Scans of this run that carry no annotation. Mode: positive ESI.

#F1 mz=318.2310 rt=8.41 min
- high (>20%): 318.2344, 299.2605, 284.0626, 293.0685, 253.2578, 232.9355, 269.9259, 270.8781, 287.9088, 190.9345, 288.8848, 281.9137, 220.0010, 315.2257
- mid (5-20%): 225.2112, 281.2419, 302.0824, 217.9555, 141.1258, 307.2122, 297.2272, 169.0499, 294.9094, 294.2173, 216.9631, 312.9151

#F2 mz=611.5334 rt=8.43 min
- high (>20%): 611.5320
- mid (5-20%): 115.0861, 116.0697, 554.7861, 373.1546, 495.4749, 574.4957, 351.3079, 237.2220, 593.5073, 333.2919, 594.5341, 352.2795, 573.1458

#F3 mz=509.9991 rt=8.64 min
- high (>20%): 142.0259, 369.3514, 147.1160, 370.3543, 161.1304
- mid (5-20%): 201.1633, 119.0872, 175.1467, 215.1822, 123.1139, 203.1810, 95.0856, 111.1139, 464.1667, 97.1004, 287.2695, 143.0282, 135.1172, 243.2123, 247.2395, 257.2265, 446.8650, 371.3600, 432.4773, 497.0208, 418.8436, 359.8602, 330.6888

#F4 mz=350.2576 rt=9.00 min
- high (>20%): 350.2593
- mid (5-20%): 112.0295, 231.1425, 313.2014, 223.0485, 331.2178, 131.0023, 149.0142
- low (<5%): 314.2064, 308.2692, 317.2029, 233.1379, 103.0220, 269.0780, 132.0259, 113.0317, 327.7843, 272.8918, 271.9071, 326.0655, 333.8944, 291.8930, 329.8871, 331.2640, 97.0211, 121.0331, 232.1432, 300.9209

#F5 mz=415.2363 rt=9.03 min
- high (>20%): 331.2160, 313.2049, 295.1944, 415.2381, 332.2204
- mid (5-20%): 314.2076, 296.1958, 349.2240, 136.9310, 177.0079, 118.9236, 388.2519, 131.0029, 369.2273, 297.2062, 315.2093, 368.8701, 112.9924, 201.1641, 373.7729, 333.2192
- low (<5%): 373.2569, 350.8694, 353.2679, 195.9659, 413.3212, 239.9939, 254.8936

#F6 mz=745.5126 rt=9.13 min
- high (>20%): 415.2372, 313.2062, 331.2160, 295.1959, 699.5046, 745.5170, 387.2411, 184.0722, 416.2367
- mid (5-20%): 413.2649, 700.5153, 369.2303, 433.2528, 296.1961, 314.2130, 332.2167, 625.4672, 434.2466, 335.2003, 388.2413, 743.5377, 131.0035, 331.1805, 353.2610, 701.5103, 339.2240, 534.3658, 699.3931

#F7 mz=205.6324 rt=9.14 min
- high (>20%): 131.0016, 149.0118
- mid (5-20%): 194.1276, 203.1285, 95.0864, 112.9899, 167.0234, 137.1307, 98.9755, 166.1134, 202.9704, 184.8856, 109.1013
- low (<5%): 93.0709, 172.9542, 121.8555, 123.1217, 125.9839, 172.0247, 132.0042

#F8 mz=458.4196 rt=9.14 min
- high (>20%): 415.2346, 313.2061, 416.2389, 331.2156, 295.1964, 433.2437, 458.4213, 369.2322
- mid (5-20%): 296.2028, 314.2105, 332.2186, 387.2379, 349.2485, 98.9758, 417.2344, 333.2126, 333.2372, 405.0121, 369.7587, 239.2448, 239.9214, 419.2343, 112.9851
- low (<5%): 350.2352, 296.2523, 336.2041, 410.7334, 131.0017

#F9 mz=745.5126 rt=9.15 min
- high (>20%): 415.2365, 313.2057, 331.2150, 295.1942, 699.5080, 745.5106, 369.2300, 416.2392, 332.2173
- mid (5-20%): 314.2069, 700.5123, 387.2424, 433.2457, 184.0730, 296.1978, 388.2480, 349.2271, 413.2705, 625.4762
- low (<5%): 417.2368, 701.5157, 357.2283, 370.2342, 626.4778, 397.2237, 335.2127, 434.2500, 351.2172

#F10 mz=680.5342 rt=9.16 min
- high (>20%): 353.2680, 350.2594, 515.3978, 515.8989
- mid (5-20%): 350.7603, 354.2703, 231.1435, 516.4002
- low (<5%): 351.2617, 387.2413, 516.8992

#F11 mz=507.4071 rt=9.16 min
- high (>20%): 342.2699, 342.7706, 371.2641, 343.2649, 207.0719, 343.7678
- mid (5-20%): 372.2628, 313.2742, 209.0780, 389.2786, 507.4004, 331.2146, 313.2023, 391.2721, 336.1465, 438.2032, 297.2351, 353.8905, 459.2567, 331.2545, 350.2574, 344.2790, 505.3482, 223.1477, 373.2634, 295.1897, 239.2342, 104.0366

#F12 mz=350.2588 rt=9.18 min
- high (>20%): 350.2586
- mid (5-20%): 295.1940, 313.2050, 331.2156, 131.0021
- low (<5%): 149.0119, 223.0486, 231.1428, 112.0286, 332.2191, 296.1971, 314.2062, 103.0218, 314.2844, 167.0213, 239.2372, 313.2713, 109.1009, 333.2188, 123.1210, 233.0832, 307.2607, 132.0051, 335.2051, 221.2247, 112.9917, 316.3643, 324.2613

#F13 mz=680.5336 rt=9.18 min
- high (>20%): 353.2675, 350.2593, 515.3970
- mid (5-20%): 515.8976, 354.2695, 350.7600, 231.1435
- low (<5%): 516.3983, 351.2604

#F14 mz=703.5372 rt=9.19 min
- high (>20%): 566.5494, 538.3981, 538.9031, 567.5539, 539.4016
- mid (5-20%): 537.3867, 340.3156, 184.0724, 373.2731, 370.2429, 540.3851, 564.5340, 350.2575, 369.2360, 548.5356, 537.9074, 298.3085, 516.8718, 335.2200, 534.3865, 703.5421, 541.8355, 280.3007, 350.2175, 371.2498, 378.2481, 565.5321, 517.3862

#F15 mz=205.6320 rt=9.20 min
- high (>20%): 131.0029, 149.0138
- mid (5-20%): 167.0249, 194.1271, 123.1137, 112.9920, 150.0146, 174.9450, 152.9542, 156.0499, 171.1127, 165.1690, 203.1274, 132.0057, 172.0282
- low (<5%): 166.9578, 125.9849, 98.9744, 109.1065

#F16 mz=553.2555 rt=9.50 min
- high (>20%): 553.2552
- mid (5-20%): 419.1812
- low (<5%): 420.1857, 254.2495, 486.2049, 413.7231, 490.5822, 533.3151, 215.0298, 442.7528, 158.9590, 252.1420, 298.9354, 301.8548, 459.1803, 342.0756, 391.8613, 403.2133, 292.9059, 266.2863, 551.3275, 161.0991, 551.4936, 285.1170, 421.2001, 136.9368, 396.8440

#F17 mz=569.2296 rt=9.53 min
- high (>20%): 569.2307
- mid (5-20%): 479.3229, 434.7633, 504.8010, 529.9494, 170.0036, 535.8946, 543.6845, 478.3368
- low (<5%): 564.2965, 494.8186

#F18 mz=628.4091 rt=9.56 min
- high (>20%): 628.4077
- mid (5-20%): 553.2568, 625.5503, 294.2774, 554.2493, 115.0896, 365.3137, 331.6514, 626.4358, 626.5555, 401.3263, 625.5999, 244.1755, 366.3089, 95.0846, 589.3378, 465.7490, 484.0409, 591.7300
- low (<5%): 561.2169, 320.1848, 402.2311, 562.7821, 538.8016, 555.2480, 339.2159, 625.8989, 357.3320

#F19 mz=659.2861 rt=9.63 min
- high (>20%): 659.2859
- mid (5-20%): 522.5183, 391.1605
- low (<5%): 523.4627, 523.4896, 309.2595, 218.1965, 155.0022, 308.2455, 460.3824, 511.1787, 95.0885, 163.0720, 549.2301, 654.5718, 322.8840, 360.8453, 402.8454, 280.2638, 391.1982, 328.2218, 145.0555, 330.2604, 482.8010, 504.5076, 639.2996

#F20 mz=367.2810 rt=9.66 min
- high (>20%): 367.2833
- mid (5-20%): 337.2087, 365.2765, 364.7693, 356.2379, 300.8849, 352.3547, 365.6591, 316.0950, 235.1339, 279.1425, 291.1167, 282.8629, 131.0018, 211.1196
- low (<5%): 364.2875, 236.1249, 345.2221

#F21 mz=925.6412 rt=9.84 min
- high (>20%): 922.0047, 923.0143
- mid (5-20%): 925.6431, 924.0130, 789.9881, 565.9711
- low (<5%): 411.1226, 922.4911, 788.8526, 922.1823, 708.6960, 920.6663, 258.9516, 878.3224, 321.9395, 875.7177, 677.9747, 566.9360

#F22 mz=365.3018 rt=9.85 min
- high (>20%): 365.3036
- mid (5-20%): 356.7464, 235.1367, 363.2856, 295.1917, 356.2517, 347.7494, 109.1042, 327.2518, 363.3338
- low (<5%): 300.8800, 257.2489, 303.2318, 303.7429, 226.1157, 294.2365, 313.2091, 363.2381

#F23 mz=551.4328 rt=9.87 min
- high (>20%): 313.2049, 331.2179, 295.1938, 413.3481, 303.2397, 332.2206
- mid (5-20%): 551.4319, 257.2455, 422.3477, 294.7419, 314.2070, 296.2000, 413.8483, 295.2350, 536.5046, 422.7604, 422.8522, 314.1714, 294.8453, 371.1055, 258.2496, 420.3228, 272.8854, 313.2662, 404.4661, 415.3633, 419.1884, 420.1720

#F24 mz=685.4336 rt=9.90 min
- high (>20%): 685.4392
- mid (5-20%): 523.4727, 184.0739, 137.1335, 643.4315, 295.1960, 164.0067, 120.9655, 637.5157, 392.3103, 405.7930, 563.9531, 409.2817, 413.8244, 241.2200, 313.2230
- low (<5%): 422.8482, 683.4803, 301.2341, 427.8307, 429.3690, 681.4777, 545.4471, 313.1945, 381.2577, 427.2687

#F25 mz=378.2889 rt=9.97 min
- high (>20%): 378.2896
- mid (5-20%): 112.0278, 223.0491, 341.2356, 245.1589, 131.0027, 359.2444, 323.2255
- low (<5%): 121.0337, 342.2393, 324.2310, 149.0126, 360.2482, 325.2263, 121.0512, 376.2080, 245.2543, 292.1391, 367.7501, 295.1790, 355.3327, 113.0273, 246.1610, 249.2829, 318.6961, 225.0531, 244.7356, 227.0400

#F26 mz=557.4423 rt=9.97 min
- high (>20%): 378.2905, 378.7906, 112.0286, 557.4407, 245.1587
- mid (5-20%): 223.0512, 379.2927, 415.2736, 323.2239, 113.0274
- low (<5%): 95.0840, 341.2422, 380.7928, 121.0325, 359.2400, 380.2825, 149.0118, 191.0271, 103.0240, 433.2678, 342.2316, 355.0741, 219.0672, 131.0006, 379.7953, 247.1524, 378.2312, 280.1704

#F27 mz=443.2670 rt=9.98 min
- high (>20%): 341.2362, 359.2466, 323.2281, 443.2678, 342.2398, 360.2513, 324.2292
- mid (5-20%): 377.2450, 415.2684, 343.2426, 325.2337, 130.9994, 225.1158, 397.2596, 112.9920, 441.3360
- low (<5%): 149.0100, 397.7587, 404.1162, 378.2629, 158.9932, 398.2705, 363.2367, 387.2377, 236.1232, 344.2263, 223.0401, 254.1369

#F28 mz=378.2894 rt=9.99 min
- high (>20%): 112.0285, 378.2908, 223.0487, 131.0017, 341.2377, 359.2476
- mid (5-20%): 323.2267, 149.0121, 245.1573, 360.2492, 103.0245, 121.0325
- low (<5%): 342.2401, 324.2310, 112.9918, 224.0495, 325.2306, 113.0280

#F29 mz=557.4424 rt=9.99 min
- high (>20%): 378.2892, 245.1577, 378.7922, 112.0278, 557.4424, 223.0493
- mid (5-20%): 379.2914, 341.2375, 379.7946, 415.2713, 433.2851
- low (<5%): 131.0052, 359.2507, 380.2763, 121.0321, 323.2267, 191.0227, 554.2562, 226.1496, 246.1643, 342.2486, 416.2760, 555.2569, 267.2711, 397.2655, 417.2725, 245.7200, 360.2542

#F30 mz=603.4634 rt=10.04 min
- high (>20%): 339.2214, 321.2107, 340.2236, 603.4574
- mid (5-20%): 357.2310, 322.2133, 341.2164
- low (<5%): 601.5845

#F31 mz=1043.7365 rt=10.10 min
- high (>20%): 685.4337, 686.4376, 687.4408
- mid (5-20%): 327.2253, 685.5300, 684.5369, 756.5701, 328.2304, 683.5034, 359.2424, 329.2459, 341.2297, 683.1104, 681.4185, 680.5259, 679.5160, 397.2635, 677.9604, 1040.8491, 1041.8751, 1043.7236, 342.2339, 357.2446, 685.6804, 703.4557
- low (<5%): 345.2344, 381.2837, 686.6513

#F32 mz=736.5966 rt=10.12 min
- high (>20%): 381.3003
- mid (5-20%): 378.2906, 382.3018, 557.4427, 557.9456, 378.7910
- low (<5%): 558.4459, 379.2919, 245.1590

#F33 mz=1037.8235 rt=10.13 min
- high (>20%): 679.5195, 680.5231, 339.2235, 1037.8213, 341.2363, 685.4333, 681.5321
- mid (5-20%): 359.2498, 321.2093, 323.2165, 397.2639, 340.2245, 357.2315, 415.2746, 360.2471, 686.4479, 327.2241, 755.5699, 416.2959, 756.5724, 342.2346, 678.4415
- low (<5%): 121.1366, 377.2612, 70.0166, 665.4951, 397.7689, 358.2210

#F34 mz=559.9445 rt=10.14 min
- high (>20%): 378.2886, 378.7909, 557.9429, 245.1583, 557.4412
- mid (5-20%): 379.2917, 223.0507, 415.2739, 341.2364, 359.2483, 112.0286, 254.1649, 323.2243
- low (<5%): 131.0028, 379.7894, 380.7884, 416.2773, 360.2526, 217.1421, 341.3032, 433.2910, 342.2407, 246.1590, 149.0108, 387.8044, 397.2564, 419.2537, 350.2788

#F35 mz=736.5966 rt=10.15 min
- high (>20%): 381.3002
- mid (5-20%): 378.2906, 382.3013, 557.4431, 378.7925, 557.9457
- low (<5%): 558.4478, 379.2925

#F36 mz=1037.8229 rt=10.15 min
- high (>20%): 679.5141, 680.5200, 339.2162, 685.4337, 1037.8237, 323.2263, 341.2416
- mid (5-20%): 321.2101, 357.2331, 359.2433, 681.5217, 397.2657, 340.2183, 358.2300, 755.5765, 415.2743, 324.2361
- low (<5%): 683.5001, 685.5457, 322.2116, 680.9880, 327.2285, 342.2380, 416.2741, 398.2670, 417.2686, 400.2625, 682.5273

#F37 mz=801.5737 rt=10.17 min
- high (>20%): 443.2677, 341.2362, 359.2474, 755.5695, 801.5719, 323.2245, 756.5658, 397.2611, 342.2394, 444.2675
- mid (5-20%): 415.2718, 360.2483, 184.0740, 324.2347, 398.2605, 381.2984, 445.2772, 757.5778, 461.2762, 377.2488, 259.1660, 112.9957, 379.2553, 386.2533
- low (<5%): 343.2413, 385.2806, 397.7769, 345.2372

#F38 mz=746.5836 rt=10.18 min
- high (>20%): 184.0730
- mid (5-20%): 383.3041, 591.5296, 381.2931, 565.9135, 382.2979, 185.0775, 543.4113, 604.5371, 566.4409, 575.5001, 572.9272, 744.5994, 576.5049, 247.1368, 478.3282, 568.4288, 465.2418, 182.8202, 678.9652, 240.0971, 391.3263, 389.2676, 391.2842, 592.5364, 603.5253, 743.5804, 163.1487

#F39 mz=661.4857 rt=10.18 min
- high (>20%): 523.4706, 661.4857, 524.4741
- mid (5-20%): 495.2708, 378.2841, 381.3013, 659.6423, 299.2536, 95.0847, 479.2849, 301.1512, 659.4576, 225.2247, 298.2774, 235.1250, 518.7701, 299.2795, 215.1320, 328.1120, 479.1578, 350.2431, 269.2643, 439.2067, 111.1167, 496.2624, 658.5094, 522.5297, 243.2387

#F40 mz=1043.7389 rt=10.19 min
- high (>20%): 685.4373, 686.4391
- mid (5-20%): 327.2223, 687.4574, 757.9108, 125.0017, 1039.7479, 688.4427, 1039.8407, 184.0782, 680.5323
- low (<5%): 323.2194, 360.2545

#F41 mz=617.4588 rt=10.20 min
- high (>20%): 617.4564
- mid (5-20%): 615.5214, 354.7742, 258.3022, 484.2424, 258.2774, 184.0712, 615.4669, 327.2033, 480.4617

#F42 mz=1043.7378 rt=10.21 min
- high (>20%): 685.4312, 686.4432, 687.4430
- mid (5-20%): 725.5405, 734.7884, 322.2343, 542.4889, 685.5453

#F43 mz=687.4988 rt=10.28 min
- high (>20%): 687.5021, 685.4331
- mid (5-20%): 548.4966, 546.4892, 262.2565, 547.5076, 547.4630, 524.4859, 545.4425, 176.9973, 523.4670, 685.0413, 252.1610, 333.1563, 263.2448, 549.5179, 120.9669, 304.2640, 381.2956
- low (<5%): 525.4916, 672.4850, 684.4725, 552.0640, 564.4651, 419.2142, 643.4231

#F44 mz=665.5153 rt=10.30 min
- high (>20%): 524.5024, 523.4698, 525.5109, 665.5106, 312.2900
- mid (5-20%): 663.4546, 326.3084, 313.2972, 506.4839, 522.4944, 299.2654, 507.4922, 254.2383, 294.2753, 439.1985, 525.9164, 511.2017, 271.1010, 296.0268, 137.1288, 526.5172, 252.2711, 298.2766, 123.1168, 371.2654, 496.2641, 663.4146, 527.5052

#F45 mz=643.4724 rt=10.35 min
- high (>20%): 643.4756
- mid (5-20%): 371.2713, 438.2448
- low (<5%): 484.4828, 347.2324, 640.4018, 299.2516, 280.1368, 466.4734, 517.7961, 405.3101, 342.8777, 634.4398, 528.8359, 573.3937, 641.4097, 380.7604, 362.7443, 435.1959, 137.0676, 243.2542, 467.4566, 607.3622

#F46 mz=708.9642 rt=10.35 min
- high (>20%): 708.9631, 705.5822, 185.0753, 184.0736, 566.5475, 706.5729, 569.5326, 706.5246, 186.0763, 551.5002
- mid (5-20%): 567.5674, 565.5265, 120.9658, 704.5787, 378.3004, 568.5286, 110.1013, 552.5093, 282.2840, 167.9808, 467.2197, 553.5329, 688.4792, 550.5131, 660.4548

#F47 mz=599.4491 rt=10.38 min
- high (>20%): 599.4474
- mid (5-20%): 423.7786, 499.9690, 460.2461, 362.8618, 549.3609
- low (<5%): 596.4656

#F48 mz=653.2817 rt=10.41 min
- high (>20%): 653.2802, 409.0636, 329.0979, 353.0009
- mid (5-20%): 541.1598, 597.2222, 598.2252, 197.0058, 280.2568, 99.0279, 330.0971, 175.0177, 273.0328, 274.0394, 276.9690, 243.0767, 410.0924, 547.3260, 296.2218, 308.2482, 159.0834, 485.0849, 100.0314, 638.5244, 651.4106, 147.1153, 413.2928, 649.4354

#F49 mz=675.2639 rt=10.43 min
- high (>20%): 407.1423, 675.2626, 408.1464, 536.5411
- mid (5-20%): 537.5436, 409.1399, 435.2895, 184.0747
- low (<5%): 128.0326, 313.2756, 410.1346, 235.0579, 299.2548, 473.2773, 519.5273, 541.1815, 661.5222, 591.4824, 521.5504, 292.2730, 185.0714, 434.4774, 607.2482, 104.1145, 264.2638, 425.1468, 538.5324, 329.0896

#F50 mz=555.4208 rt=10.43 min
- high (>20%): 555.4232
- mid (5-20%): 520.5031
- low (<5%): 166.0903, 473.5066, 553.4359, 100.9673, 270.2889, 339.2077, 408.7688

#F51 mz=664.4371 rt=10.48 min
- high (>20%): 664.4372, 523.4728, 524.4987
- mid (5-20%): 522.4873, 525.5042, 495.2692, 123.1148
- low (<5%): 496.2779, 526.5084, 270.2908, 294.2809, 109.0984, 551.3204, 327.2588, 662.5032, 95.0840, 268.2635, 661.4913, 299.2608, 607.3814, 506.4947, 151.1449, 298.2746, 313.2796, 635.9691, 635.7234, 139.1436, 92.1160

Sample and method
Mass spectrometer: maXis
This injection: method: C18 reversed-phase UPLC, maXis Q-TOF, positive ESI; clinical group: chronic periodontitis; time: day 14 (visit 2)
Study: Periodontitis
